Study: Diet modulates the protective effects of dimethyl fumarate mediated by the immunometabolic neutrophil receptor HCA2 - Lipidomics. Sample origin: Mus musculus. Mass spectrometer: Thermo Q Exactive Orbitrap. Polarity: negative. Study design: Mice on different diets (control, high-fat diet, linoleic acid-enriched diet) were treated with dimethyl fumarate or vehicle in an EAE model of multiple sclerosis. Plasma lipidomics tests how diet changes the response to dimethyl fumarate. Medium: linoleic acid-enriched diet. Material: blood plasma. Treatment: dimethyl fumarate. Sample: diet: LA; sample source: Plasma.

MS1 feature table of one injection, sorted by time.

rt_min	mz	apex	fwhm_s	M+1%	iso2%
11.99	1914.148	7.7e4	30	-	-
11.99	2018.104	7.4e4	25	-	-
12.04	826.562	9.2e5	15	40	-
12.04	1602.204	6.0e5	19	98	61
12.04	1128.559	5.3e5	30	57	17
12.04	804.638	3.8e5	13	57	-
12.04	1807.194	2.7e5	27	-	-
12.04	1779.180	2.7e5	37	-	-
12.04	1940.166	2.4e5	19	97	64
12.04	1681.223	2.2e5	30	-	-
12.04	1196.547	2.2e5	51	67	-
12.04	1740.205	2.1e5	27	-	-
12.04	1006.600	1.7e5	34	-	-
12.04	2009.159	1.3e5	15	-	-
12.04	1074.589	1.2e5	47	-	-
12.04	927.574	1.0e5	24	-	-
12.04	1009.579	9.0e4	18	-	-
12.04	1794.168	8.5e4	26	107	96
12.04	1781.172	8.3e4	20	-	-
12.04	850.559	6.8e4	24	-	-
12.04	2020.097	6.5e4	18	-	-
12.09	850.644	8.3e5	13	57	-
12.09	936.597	3.4e5	18	64	-
12.09	938.612	3.3e5	33	-	-
12.09	808.586	2.4e5	15	43	-
12.09	815.632	1.9e5	18	-	-
12.09	879.660	1.5e5	12	-	-
12.09	1950.120	1.4e5	30	90	63
12.09	982.555	1.1e5	25	90	-
12.09	1050.543	1.0e5	20	-	-
12.09	1142.578	7.6e4	21	-	-
12.09	860.589	6.1e4	17	-	-
12.14	1466.875	9.3e5	18	79	36
12.14	438.099	7.4e5	12	-	-
12.14	1070.528	6.2e5	36	61	-
12.14	752.563	4.3e5	15	43	-
12.14	1138.516	3.7e5	29	63	-
12.14	1016.550	2.8e5	23	-	-
12.14	1206.503	1.9e5	23	57	-
12.14	936.529	1.6e5	15	-	-
12.14	1216.459	1.4e5	21	-	-
12.14	1148.467	1.3e5	21	-	-
12.14	1415.866	1.2e5	12	-	-
12.14	1084.539	1.0e5	12	-	-
12.14	1284.445	1.0e5	9	-	-
12.14	977.530	9.7e4	12	-	-
12.14	1152.525	9.2e4	14	-	-
12.14	1342.476	6.2e4	18	-	-
12.20	756.414	4.5e5	11	46	-
12.20	746.385	2.4e5	11	-	-
12.20	786.614	2.1e5	14	47	-
12.20	674.515	1.8e5	14	38	-
12.20	740.608	1.7e5	14	43	-
12.20	1274.487	1.2e5	24	51	-
12.20	905.679	1.1e5	11	67	-
12.20	798.646	9.5e4	11	-	-
12.20	521.495	8.3e4	11	-	-
12.20	1004.590	8.1e4	17	-	-
12.20	1044.508	7.2e4	21	-	-
12.20	1629.225	5.0e4	18	-	-
12.25	860.545	3.2e5	11	51	-
12.25	901.584	2.8e5	11	48	-
12.25	772.633	2.3e5	14	50	-
12.25	818.632	2.1e5	11	42	-
12.25	1702.196	1.6e5	21	-	-
12.25	1264.533	1.4e5	24	56	-
12.25	926.570	1.3e5	14	-	-
12.25	928.534	1.3e5	11	-	-
12.25	1770.184	1.1e5	11	58	-
12.25	1837.164	8.3e4	11	-	-
12.25	1145.553	5.2e4	11	-	-
12.29	1025.560	5.0e5	11	55	-
12.29	836.545	3.0e5	15	-	-
12.29	1093.548	2.9e5	11	67	-
12.29	1161.535	1.7e5	11	-	-
12.29	989.509	1.7e5	11	-	-
12.29	756.593	1.5e5	18	47	-
12.29	1057.496	1.4e5	11	-	-
12.29	952.588	9.2e4	11	-	-
12.29	730.542	9.2e4	15	-	-
12.29	857.348	8.8e4	11	-	-
12.29	1102.542	8.5e4	27	-	-
12.29	885.604	7.3e4	14	-	-
12.29	1332.523	7.0e4	18	-	-
12.29	394.891	6.5e4	14	-	-
12.33	844.551	7.5e5	12	49	-
12.33	912.538	3.1e5	12	-	-
12.33	980.526	2.0e5	12	-	-
12.33	922.492	9.6e4	12	-	-
12.33	940.552	7.6e4	21	-	-
12.33	1170.528	5.2e4	11	-	-
12.39	866.630	7.9e5	18	56	-
12.39	980.584	6.1e5	16	49	-
12.39	738.511	4.3e5	15	48	-
12.39	956.678	3.9e5	12	-	-
12.39	1048.573	3.4e5	9	55	-
12.39	976.588	2.7e5	21	-	-
12.39	786.566	2.2e5	18	-	-
12.39	1116.559	2.0e5	9	-	-
12.44	950.613	7.3e5	21	52	18
